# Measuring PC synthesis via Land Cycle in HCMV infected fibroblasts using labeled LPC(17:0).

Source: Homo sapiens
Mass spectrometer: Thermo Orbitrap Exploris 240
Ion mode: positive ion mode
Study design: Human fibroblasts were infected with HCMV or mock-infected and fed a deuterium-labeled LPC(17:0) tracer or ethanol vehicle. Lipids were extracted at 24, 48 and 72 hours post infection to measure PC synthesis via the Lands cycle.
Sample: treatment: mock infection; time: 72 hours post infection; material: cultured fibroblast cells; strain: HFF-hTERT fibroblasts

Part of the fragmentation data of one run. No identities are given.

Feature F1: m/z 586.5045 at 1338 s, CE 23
{64.9718, 19} {83.9573, 20} {126.0567, 20} {133.0860, 37} {202.0775, 100} {228.9664, 25} {303.0675, 19} {323.0938, 21} {352.9869, 20} {453.1388, 21} {460.3148, 23} {488.3811, 20} {569.4234, 26}

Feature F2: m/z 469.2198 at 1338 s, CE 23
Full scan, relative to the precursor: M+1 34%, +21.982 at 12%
{88.9784, 13} {121.0023, 9} {121.1090, 10} {128.8667, 9} {146.9259, 8} {202.0777, 60} {228.9704, 17} {330.1868, 9} {469.2200, 100}

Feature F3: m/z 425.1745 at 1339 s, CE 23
{67.0548, 9} {202.0781, 55} {322.1570, 10} {408.1860, 12} {425.1754, 100}

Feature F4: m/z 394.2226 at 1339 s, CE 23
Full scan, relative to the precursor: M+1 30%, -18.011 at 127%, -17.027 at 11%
{62.9038, 18} {62.9217, 16} {83.0783, 17} {124.9950, 16} {146.0115, 18} {172.0994, 16} {202.0774, 100} {228.9689, 30} {319.1039, 16}

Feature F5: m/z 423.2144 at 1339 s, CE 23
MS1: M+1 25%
{116.8402, 3} {198.0615, 2} {202.0776, 11} {228.9698, 4} {359.3376, 3} {423.2136, 100}

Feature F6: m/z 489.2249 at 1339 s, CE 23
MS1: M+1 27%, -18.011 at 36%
{52.9842, 2} {54.0319, 2} {67.8962, 2} {111.9471, 2} {128.9784, 2} {178.2172, 2} {197.2172, 2} {202.0776, 10} {218.8631, 2} {228.9635, 3} {489.2246, 100}

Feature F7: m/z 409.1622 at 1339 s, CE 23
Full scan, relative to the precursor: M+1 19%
{133.0005, 10} {168.0962, 10} {202.0778, 61} {228.9650, 17} {232.0102, 10} {318.7920, 23} {409.1623, 100}

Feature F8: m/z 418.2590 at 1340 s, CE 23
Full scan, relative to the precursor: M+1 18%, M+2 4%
{111.0050, 38} {137.8743, 36} {201.8983, 36} {218.2627, 38} {228.9680, 100} {413.4763, 37}

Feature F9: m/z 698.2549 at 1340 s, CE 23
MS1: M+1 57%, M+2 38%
{88.9784, 73} {135.1391, 62} {174.2227, 60} {177.2042, 73} {228.9647, 100}

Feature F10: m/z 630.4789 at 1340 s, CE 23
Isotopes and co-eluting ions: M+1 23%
{66.9852, 52} {70.9071, 56} {88.9781, 57} {120.8991, 53} {129.9807, 53} {133.0855, 68} {197.8425, 58} {202.0894, 100} {228.9579, 49} {262.7738, 53} {357.1631, 59}

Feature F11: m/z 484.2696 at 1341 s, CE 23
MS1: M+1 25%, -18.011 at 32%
{209.2188, 12} {228.9647, 20} {315.1537, 12} {484.2741, 100}

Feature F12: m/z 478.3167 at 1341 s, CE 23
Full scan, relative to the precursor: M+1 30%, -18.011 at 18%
{62.9445, 62} {151.8251, 72} {161.9130, 63} {228.9656, 100} {406.1334, 75} {439.5090, 75}

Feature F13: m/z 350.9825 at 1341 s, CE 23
{90.9767, 92} {173.0509, 78} {175.9709, 67} {205.0308, 84} {222.8935, 73} {227.0874, 84} {228.9622, 100} {318.3460, 80}

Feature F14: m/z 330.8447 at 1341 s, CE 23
{56.0207, 81} {95.9464, 87} {127.0872, 85} {160.1528, 71} {228.9648, 100} {304.3135, 84} {318.0132, 99} {318.1310, 77}

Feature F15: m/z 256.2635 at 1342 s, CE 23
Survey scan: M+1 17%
{228.9673, 1} {256.2632, 100}

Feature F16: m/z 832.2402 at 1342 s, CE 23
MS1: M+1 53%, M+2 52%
{92.0214, 7} {129.9509, 6} {170.9677, 5} {221.0845, 14} {239.0956, 17} {281.0520, 14} {282.1306, 6} {299.0614, 31} {304.2693, 6} {355.0697, 100} {359.0281, 8} {369.6898, 7} {415.0369, 18} {429.0894, 14} {503.1064, 8} {656.1863, 6} {683.4890, 6}

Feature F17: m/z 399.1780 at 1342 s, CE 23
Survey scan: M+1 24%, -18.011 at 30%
{80.0649, 1} {111.8620, 1} {162.8925, 1} {228.9693, 1} {290.1425, 1} {332.3241, 1} {341.2505, 1} {399.1778, 100}

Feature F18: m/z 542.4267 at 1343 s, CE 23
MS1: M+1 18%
{123.8657, 74} {162.1511, 84} {163.6411, 72} {455.5894, 87} {474.7823, 100}

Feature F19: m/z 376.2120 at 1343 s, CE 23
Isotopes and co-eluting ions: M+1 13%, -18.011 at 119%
{88.9782, 100} {93.1077, 58} {110.0597, 51} {225.1467, 57} {278.2385, 56} {280.9501, 46} {376.2121, 60}

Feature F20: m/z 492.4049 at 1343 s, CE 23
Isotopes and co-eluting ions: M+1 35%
{60.0161, 78} {63.7750, 78} {66.8416, 100} {81.7247, 85} {93.5638, 84} {107.1688, 78} {116.9204, 81} {155.4116, 83} {158.3932, 81} {182.2600, 77} {391.8415, 76}

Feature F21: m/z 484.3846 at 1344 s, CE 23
{53.1299, 83} {67.7815, 83} {69.2039, 80} {87.6007, 78} {114.6348, 100} {127.4646, 92} {152.6526, 100} {208.4940, 85} {242.0862, 85}

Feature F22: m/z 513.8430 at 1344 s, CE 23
{54.7997, 82} {56.2053, 81} {58.3642, 85} {134.1046, 88} {157.5519, 76} {198.5517, 100} {241.7019, 95}

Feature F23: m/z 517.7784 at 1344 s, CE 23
{85.8945, 62} {224.1675, 69} {227.1842, 60} {228.9695, 100} {236.9944, 61} {268.2059, 62} {289.7482, 64} {332.1717, 63} {491.8878, 67}

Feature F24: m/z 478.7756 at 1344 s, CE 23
{100.0885, 53} {158.1903, 45} {200.9979, 51} {228.9636, 100} {328.2052, 45} {381.9322, 51}

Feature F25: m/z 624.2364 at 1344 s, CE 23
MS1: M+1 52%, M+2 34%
{78.1005, 84} {139.9566, 83} {304.3231, 82} {360.2196, 100}

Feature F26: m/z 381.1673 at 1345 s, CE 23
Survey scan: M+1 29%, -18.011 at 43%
{96.9968, 3} {159.9789, 3} {197.1694, 2} {228.9637, 4} {351.0898, 3} {381.1670, 100}

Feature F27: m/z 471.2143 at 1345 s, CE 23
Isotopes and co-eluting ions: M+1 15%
{53.8936, 7} {67.0438, 8} {198.9907, 8} {228.9647, 11} {254.7827, 8} {267.8267, 8} {471.2140, 100}

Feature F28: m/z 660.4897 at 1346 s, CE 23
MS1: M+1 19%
{230.1714, 82} {331.7538, 75} {367.6848, 94} {461.5434, 85} {506.0203, 84} {514.3497, 100} {530.6739, 78}

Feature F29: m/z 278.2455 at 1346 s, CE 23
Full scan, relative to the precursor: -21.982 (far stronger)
{67.9087, 63} {84.0173, 64} {149.8645, 66} {155.9534, 69} {192.1704, 61} {278.2450, 100}

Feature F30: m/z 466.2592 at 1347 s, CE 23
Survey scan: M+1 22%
{53.0155, 97} {68.0902, 92} {123.1536, 86} {145.0934, 98} {199.9494, 94} {318.8850, 92} {347.7961, 100}

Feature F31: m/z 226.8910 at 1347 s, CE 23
{95.8849, 32} {226.8913, 100}

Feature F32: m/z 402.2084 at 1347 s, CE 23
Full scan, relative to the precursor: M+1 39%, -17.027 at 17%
{118.8337, 68} {148.8159, 66} {201.1410, 66} {228.9600, 100} {228.9719, 85} {259.2883, 82}

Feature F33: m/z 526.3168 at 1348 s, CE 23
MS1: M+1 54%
{74.9843, 57} {154.9209, 51} {201.7608, 54} {228.9650, 100}

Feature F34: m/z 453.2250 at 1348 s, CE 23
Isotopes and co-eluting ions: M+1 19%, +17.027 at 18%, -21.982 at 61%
{58.9554, 14} {112.9508, 16} {164.9211, 21} {165.9454, 13} {228.9663, 17} {230.8144, 16} {253.0836, 15} {417.1863, 13} {453.2248, 100}

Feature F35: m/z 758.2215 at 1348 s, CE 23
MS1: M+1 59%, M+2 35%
{80.9479, 7} {149.0452, 15} {167.0560, 12} {202.0595, 6} {202.0893, 8} {221.0847, 15} {225.0430, 10} {228.9609, 7} {239.0955, 21} {246.9985, 5} {281.0506, 32} {295.1036, 9} {299.0618, 100} {341.0185, 9} {355.0701, 44} {359.0286, 35} {415.0362, 45} {429.0881, 62} {489.0545, 5} {503.1077, 58} {737.8456, 5} {758.2175, 10}

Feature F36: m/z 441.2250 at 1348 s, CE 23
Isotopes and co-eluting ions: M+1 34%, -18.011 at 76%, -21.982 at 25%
{72.9948, 2} {97.8555, 2} {146.9097, 2} {153.9007, 2} {163.9014, 2} {240.9291, 2} {441.2246, 100}

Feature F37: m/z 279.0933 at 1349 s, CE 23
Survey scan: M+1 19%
{122.0681, 7} {164.8490, 7} {202.0894, 13} {228.9626, 8} {279.0931, 100}

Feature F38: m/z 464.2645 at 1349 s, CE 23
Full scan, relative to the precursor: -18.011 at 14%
{63.4152, 100} {141.1420, 95} {185.7937, 97}

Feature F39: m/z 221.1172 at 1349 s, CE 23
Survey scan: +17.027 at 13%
{90.9768, 16} {96.1225, 6} {114.1246, 6} {155.9417, 6} {193.7816, 7} {221.1173, 100}

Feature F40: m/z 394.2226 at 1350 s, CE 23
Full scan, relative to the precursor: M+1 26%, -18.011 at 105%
{51.0512, 63} {79.0327, 57} {160.0059, 55} {176.8671, 62} {226.0064, 56} {228.9644, 100} {252.7387, 68} {255.1833, 61} {351.3698, 68}

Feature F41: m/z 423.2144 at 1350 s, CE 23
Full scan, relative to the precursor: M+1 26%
{164.9204, 4} {173.1202, 4} {225.0483, 4} {228.9688, 7} {423.2144, 100}

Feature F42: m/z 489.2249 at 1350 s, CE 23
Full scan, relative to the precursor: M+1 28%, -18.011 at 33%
{100.0968, 3} {164.9203, 4} {185.8640, 3} {202.0894, 5} {228.9666, 6} {315.8101, 3} {347.4212, 3} {392.0179, 3} {407.6584, 3} {489.2249, 100}

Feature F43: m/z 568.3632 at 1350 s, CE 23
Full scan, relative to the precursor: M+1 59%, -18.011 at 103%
{61.7591, 82} {62.2052, 75} {64.5677, 95} {68.1922, 72} {68.8103, 77} {68.8733, 75} {101.1745, 71} {103.2614, 71} {139.3410, 70} {144.5161, 75} {164.9205, 100} {207.5089, 82} {379.9965, 72}

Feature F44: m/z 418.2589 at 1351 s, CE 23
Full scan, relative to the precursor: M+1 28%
{61.0930, 40} {100.1119, 44} {119.1578, 41} {158.0865, 46} {202.0895, 74} {228.9644, 100} {321.6783, 42} {322.6888, 43}

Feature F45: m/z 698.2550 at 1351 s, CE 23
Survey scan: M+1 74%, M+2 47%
{170.8053, 44} {227.0420, 43} {239.0958, 51} {256.8313, 47} {295.1031, 54} {342.1408, 49} {369.1228, 100}

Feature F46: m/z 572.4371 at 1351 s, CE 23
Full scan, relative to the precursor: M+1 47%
{89.0024, 51} {130.8776, 52} {130.8840, 49} {228.9666, 100} {264.0501, 50}

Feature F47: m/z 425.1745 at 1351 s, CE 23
{89.9797, 11} {162.9138, 10} {228.9667, 13} {336.7306, 11} {375.8969, 10} {389.0804, 9} {425.1738, 100}

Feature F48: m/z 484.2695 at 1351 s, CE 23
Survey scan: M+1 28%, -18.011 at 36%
{55.9816, 21} {76.0592, 19} {228.9705, 29} {316.1607, 18} {484.2746, 100}

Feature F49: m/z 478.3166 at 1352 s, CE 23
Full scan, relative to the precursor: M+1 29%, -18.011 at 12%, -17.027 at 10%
{76.0453, 64} {84.0858, 69} {228.9690, 100} {249.9358, 64} {318.3354, 56} {330.0684, 60} {460.2060, 59}

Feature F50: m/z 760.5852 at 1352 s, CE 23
{149.0450, 39} {164.9208, 25} {203.0856, 79} {228.9653, 50} {281.0511, 47} {282.0513, 27} {299.0615, 100} {300.0618, 44} {301.0592, 52} {355.0699, 54} {356.0704, 46} {357.0697, 46} {415.0372, 25} {416.0394, 31} {417.0351, 71} {429.0903, 22} {430.0889, 25} {431.0884, 74} {503.1062, 31} {504.1090, 31} {505.1068, 49} {506.1090, 35}

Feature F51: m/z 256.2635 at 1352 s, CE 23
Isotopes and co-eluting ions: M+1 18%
{256.1842, 1} {256.2634, 100}

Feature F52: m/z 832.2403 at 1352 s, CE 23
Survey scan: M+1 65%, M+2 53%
{131.0155, 8} {149.0450, 13} {164.9206, 9} {202.0894, 17} {221.0846, 21} {239.0954, 23} {271.1871, 8} {281.0510, 13} {299.0623, 27} {355.0700, 100} {415.0367, 17} {429.0886, 18} {503.1080, 14} {507.0016, 8} {560.2791, 9} {692.1367, 9}

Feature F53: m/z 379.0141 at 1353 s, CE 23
{130.9643, 66} {143.0595, 68} {212.0009, 72} {228.9639, 100} {361.1168, 79}

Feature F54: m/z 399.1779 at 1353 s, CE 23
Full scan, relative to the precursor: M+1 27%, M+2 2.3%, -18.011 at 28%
{164.8127, 1} {169.1016, 1} {170.1865, 1} {202.0778, 7} {223.8764, 1} {228.9678, 1} {399.1774, 100}

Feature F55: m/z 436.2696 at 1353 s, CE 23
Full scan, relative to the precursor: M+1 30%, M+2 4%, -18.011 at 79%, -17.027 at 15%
{57.9905, 14} {70.0226, 14} {75.9482, 14} {76.0035, 14} {187.0562, 14} {189.0016, 14} {202.0776, 100} {228.9640, 19} {406.9904, 16}

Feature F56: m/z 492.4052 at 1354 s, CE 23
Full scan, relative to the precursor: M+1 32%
{86.0943, 21} {99.9799, 18} {172.1247, 17} {202.0775, 100} {203.0844, 24} {203.2073, 19} {249.1405, 21} {327.7277, 17} {365.8033, 18} {408.1677, 17}

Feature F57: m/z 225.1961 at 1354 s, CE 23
{64.9005, 11} {66.0753, 10} {100.1121, 12} {105.8448, 12} {114.0712, 11} {202.0777, 69} {203.0814, 12} {225.1958, 100}

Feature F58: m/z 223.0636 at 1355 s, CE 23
{53.0419, 16} {202.0780, 100} {223.0638, 59}

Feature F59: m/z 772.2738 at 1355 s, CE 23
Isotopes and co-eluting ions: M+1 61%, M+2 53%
{80.9478, 26} {202.0774, 100} {203.0828, 40} {414.6548, 29} {440.7701, 27} {444.1955, 22} {470.3918, 22} {654.4095, 26}

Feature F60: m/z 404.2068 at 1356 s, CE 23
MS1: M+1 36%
{50.2544, 75} {58.1177, 65} {67.6902, 66} {100.1534, 65} {150.2574, 74} {225.5155, 73} {228.9687, 100} {241.2409, 73}

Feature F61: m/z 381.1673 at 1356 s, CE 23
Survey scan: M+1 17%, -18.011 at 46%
{52.0038, 4} {81.8804, 3} {98.0641, 4} {106.9795, 4} {126.1072, 4} {220.1806, 4} {221.1080, 3} {228.9644, 7} {278.7631, 4} {342.8718, 3} {381.1672, 100}

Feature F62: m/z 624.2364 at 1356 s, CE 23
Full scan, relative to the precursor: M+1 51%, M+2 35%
{104.8625, 54} {105.8579, 55} {125.9558, 51} {202.0895, 100} {228.9638, 86}

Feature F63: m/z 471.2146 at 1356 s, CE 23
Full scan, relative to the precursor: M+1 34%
{59.8924, 13} {74.8824, 12} {161.9401, 17} {228.9657, 17} {235.0223, 12} {293.1002, 12} {471.2136, 100}
